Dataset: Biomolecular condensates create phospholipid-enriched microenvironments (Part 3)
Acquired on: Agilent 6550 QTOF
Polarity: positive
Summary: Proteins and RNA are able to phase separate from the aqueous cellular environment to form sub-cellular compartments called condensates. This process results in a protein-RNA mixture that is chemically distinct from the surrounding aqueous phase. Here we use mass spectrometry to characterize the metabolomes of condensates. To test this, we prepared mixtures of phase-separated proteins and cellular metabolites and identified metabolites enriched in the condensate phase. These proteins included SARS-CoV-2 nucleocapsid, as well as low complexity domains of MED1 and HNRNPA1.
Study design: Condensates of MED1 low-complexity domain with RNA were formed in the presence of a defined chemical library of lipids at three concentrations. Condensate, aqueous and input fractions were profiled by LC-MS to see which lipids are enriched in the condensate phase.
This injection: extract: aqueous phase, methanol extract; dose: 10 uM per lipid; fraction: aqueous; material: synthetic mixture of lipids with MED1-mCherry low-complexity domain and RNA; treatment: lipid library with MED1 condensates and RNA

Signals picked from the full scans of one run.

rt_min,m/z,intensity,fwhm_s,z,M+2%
25.94,310.198,2.4e5,25,-,-
25.94,237.216,2.4e5,25,1,-
25.94,279.155,8.0e4,25,-,-
25.94,252.235,7.2e4,25,-,-
25.94,165.087,5.7e4,32,1,-
25.95,302.198,1.1e5,47,-,-
25.97,329.091,1.3e6,24,1,-
25.97,221.113,8.2e5,25,1,-
25.97,277.175,5.7e5,25,1,-
25.99,169.081,7.9e4,25,-,-
25.99,238.139,6.5e4,27,-,-
25.99,291.190,6.1e4,24,-,-
26.02,251.232,3.9e5,25,-,-
26.02,343.106,1.8e5,18,-,-
26.02,209.185,1.3e5,23,-,-
26.04,294.201,5.7e5,25,-,-
26.04,203.101,2.3e5,25,-,-
26.04,219.133,1.5e5,25,-,-
26.04,310.230,1.2e5,21,-,-
26.04,302.191,1.1e5,25,-,-
26.04,253.138,7.3e4,25,-,-
26.07,236.174,7.1e4,47,-,-
26.09,235.164,4.2e5,25,1,-
26.09,249.103,7.1e4,23,-,-
26.09,257.170,6.0e4,25,1,-
26.10,277.182,5.8e5,47,-,-
26.10,251.239,3.9e5,47,-,-
26.10,295.203,1.3e5,50,-,-
26.14,225.144,1.3e6,24,1,-
26.14,325.197,9.3e5,18,1,4
26.14,197.149,7.9e4,29,1,-
26.14,224.204,7.1e4,25,-,-
26.15,225.151,1.3e6,47,-,-
26.15,235.171,4.1e5,47,-,-
26.15,161.097,2.7e5,47,-,-
26.15,203.108,2.4e5,47,-,-
26.15,279.161,7.9e4,47,-,-
26.15,239.165,7.6e4,47,-,-
26.17,307.110,6.8e6,23,-,-
26.17,293.094,1.7e6,25,1,-
26.17,293.170,1.3e6,24,1,-
26.17,311.182,8.8e5,24,1,-
26.17,315.075,2.8e5,18,1,-
26.17,309.201,2.1e5,25,-,-
26.17,295.198,1.3e5,26,-,-
26.17,209.112,1.1e5,24,1,-
26.17,239.158,7.3e4,25,-,-
26.20,219.139,1.5e5,47,-,-
26.22,209.191,1.4e5,50,-,-
26.23,294.208,5.7e5,47,-,-
26.23,222.122,1.2e5,47,-,-
26.25,343.112,1.8e5,49,-,-
26.25,310.236,1.2e5,50,-,-
26.27,169.087,8.1e4,47,-,-
26.30,325.203,9.6e5,49,1,4
26.30,311.188,9.2e5,47,1,-
26.30,221.119,8.3e5,47,-,-
26.30,315.081,2.9e5,49,1,-
26.30,310.204,2.5e5,47,-,-
26.30,309.207,2.1e5,47,-,-
26.30,253.145,7.3e4,47,-,-
26.30,238.145,6.8e4,47,-,-
26.30,257.177,6.1e4,47,-,-
26.32,293.177,1.4e6,47,1,-
26.32,223.207,3.9e5,47,-,-
26.32,237.223,2.5e5,47,-,-
26.32,238.117,7.9e4,50,-,-
26.38,322.134,1.5e5,47,-,-
26.38,209.118,1.1e5,47,1,-
26.38,224.210,7.0e4,47,-,-
26.40,237.114,5.0e5,47,-,-
26.42,197.155,8.0e4,47,-,-
26.45,149.024,9.1e4,47,-,-
26.47,226.153,1.9e5,47,-,-
26.47,249.110,7.6e4,49,-,-
26.50,265.181,6.4e4,47,1,-
26.52,330.094,1.4e5,22,-,-
26.52,383.249,7.5e4,22,-,-
26.53,237.216,2.4e5,22,-,-
26.53,265.174,6.0e4,22,-,-
26.55,291.197,6.0e4,47,-,-
26.58,321.131,1.2e6,47,-,-
26.58,294.103,2.1e5,47,-,-
26.61,315.075,2.9e5,22,-,-
26.61,309.201,2.0e5,22,-,-
26.61,295.197,1.3e5,20,-,-
26.61,209.112,1.1e5,22,-,-
26.63,149.018,8.5e4,22,-,-
26.65,293.170,1.4e6,22,1,-
26.65,325.197,9.5e5,22,-,-
26.65,311.181,9.1e5,22,1,-
26.65,308.112,8.8e5,22,1,-
26.65,221.112,8.0e5,22,-,-
26.65,277.175,5.5e5,22,-,-
26.65,237.107,5.1e5,22,-,-
26.65,235.164,4.1e5,22,-,-
26.65,223.200,3.7e5,22,1,-
26.65,251.232,3.7e5,22,1,-
26.65,203.101,2.2e5,22,-,-
26.65,226.147,1.8e5,22,-,-
26.65,302.191,1.1e5,22,1,-
26.65,169.080,7.9e4,22,-,-
26.65,249.103,7.5e4,22,-,-
26.65,253.138,7.2e4,22,1,-
26.65,239.158,7.2e4,22,-,-
26.65,118.081,6.7e4,22,-,-
26.65,257.170,5.8e4,22,-,-
26.65,165.085,5.5e4,22,-,-
26.66,209.185,1.3e5,22,-,-
26.66,292.109,6.4e4,22,-,-
26.70,277.182,5.7e5,121,-,-
26.70,161.097,2.6e5,121,-,-
26.70,237.223,2.5e5,121,-,-
26.70,310.204,2.4e5,121,-,-
26.70,59.060,1.4e5,78,-,-
26.70,302.198,1.1e5,121,-,-
26.70,345.071,6.6e4,56,-,-
26.73,293.177,1.4e6,121,-,-
26.73,225.151,1.4e6,121,1,-
26.73,325.203,9.9e5,121,-,-
26.73,311.188,9.5e5,121,1,-
26.73,237.114,5.2e5,121,-,-
26.73,235.171,4.2e5,121,-,-
26.73,251.239,3.9e5,121,1,-
26.73,203.108,2.4e5,121,-,-
26.73,295.203,1.3e5,87,-,-
26.73,249.110,8.1e4,121,-,-
26.73,351.229,7.7e4,72,1,-
26.73,224.210,6.8e4,121,-,-
26.73,257.177,6.2e4,121,-,-
26.73,291.197,5.9e4,121,-,-
26.81,343.113,1.7e5,121,1,-
26.86,269.140,5.5e4,121,-,-
26.90,309.207,2.0e5,121,-,-
26.90,253.145,6.9e4,121,-,-
26.93,169.087,8.0e4,121,-,-
26.96,294.180,2.7e5,121,-,-
26.96,236.174,6.7e4,121,-,-
26.98,239.164,7.2e4,121,-,-
27.03,255.124,5.5e4,121,-,-
27.05,294.208,5.7e5,121,-,-
27.05,209.191,1.3e5,121,-,-
27.39,238.117,8.0e4,121,-,-
27.49,209.119,1.1e5,121,-,-
27.76,237.216,2.2e5,6,-,-
27.76,239.157,6.6e4,6,1,-
27.76,253.138,6.3e4,6,1,-
27.79,237.107,5.0e5,6,1,-
27.79,343.106,1.4e5,6,-,-
27.79,291.190,5.5e4,6,-,-
27.81,235.164,3.9e5,6,1,-
27.81,251.232,3.4e5,6,-,-
27.81,294.096,2.8e5,6,-,-
27.81,294.173,2.5e5,6,-,-
27.81,326.199,2.0e5,6,1,14
27.81,312.184,1.8e5,6,1,-
27.81,310.230,1.1e5,6,-,-
27.81,292.109,6.5e4,6,-,-
28.22,315.082,3.0e5,121,-,-
28.24,295.203,1.2e5,30,-,-
28.50,322.134,1.8e5,121,-,-
28.50,292.115,7.0e4,121,-,-
28.57,307.116,8.6e6,121,1,2
28.57,321.131,1.3e6,121,-,-
28.57,235.094,1.5e5,121,-,-
28.62,197.155,9.0e4,121,-,-
28.62,295.105,6.0e4,121,-,-
28.68,293.100,2.8e6,121,1,-
28.68,160.061,5.5e4,121,-,-
28.82,149.025,8.6e4,5,-,-
28.82,292.116,7.0e4,5,-,-
28.82,59.060,5.6e4,5,-,-
28.83,307.116,8.7e6,5,1,2
28.83,293.100,2.9e6,5,1,2
28.83,293.177,1.3e6,5,1,-
28.83,321.131,1.3e6,5,1,2
28.83,225.151,1.3e6,5,1,2
28.83,325.203,8.8e5,5,1,-
28.83,311.188,8.5e5,5,-,-
28.83,329.098,8.5e5,5,-,-
28.83,221.119,7.4e5,5,1,2
28.83,294.208,5.1e5,5,-,-
28.83,277.182,5.0e5,5,-,-
28.83,237.114,4.9e5,5,1,-
28.83,235.171,3.7e5,5,-,-
28.83,223.207,3.5e5,5,-,-
28.83,251.239,3.5e5,5,-,-
28.83,161.097,2.2e5,5,-,-
28.83,237.223,2.2e5,5,1,-
28.83,310.205,2.1e5,5,-,-
28.83,235.095,1.5e5,5,-,-
28.83,219.139,1.3e5,5,-,-
28.83,209.191,1.2e5,5,1,-
28.83,295.204,1.1e5,5,-,-
28.83,302.198,1.0e5,5,1,-
28.83,197.155,9.2e4,5,-,-
28.83,169.087,7.1e4,5,-,-
28.83,249.110,6.5e4,5,-,-
28.83,253.145,6.4e4,5,1,-
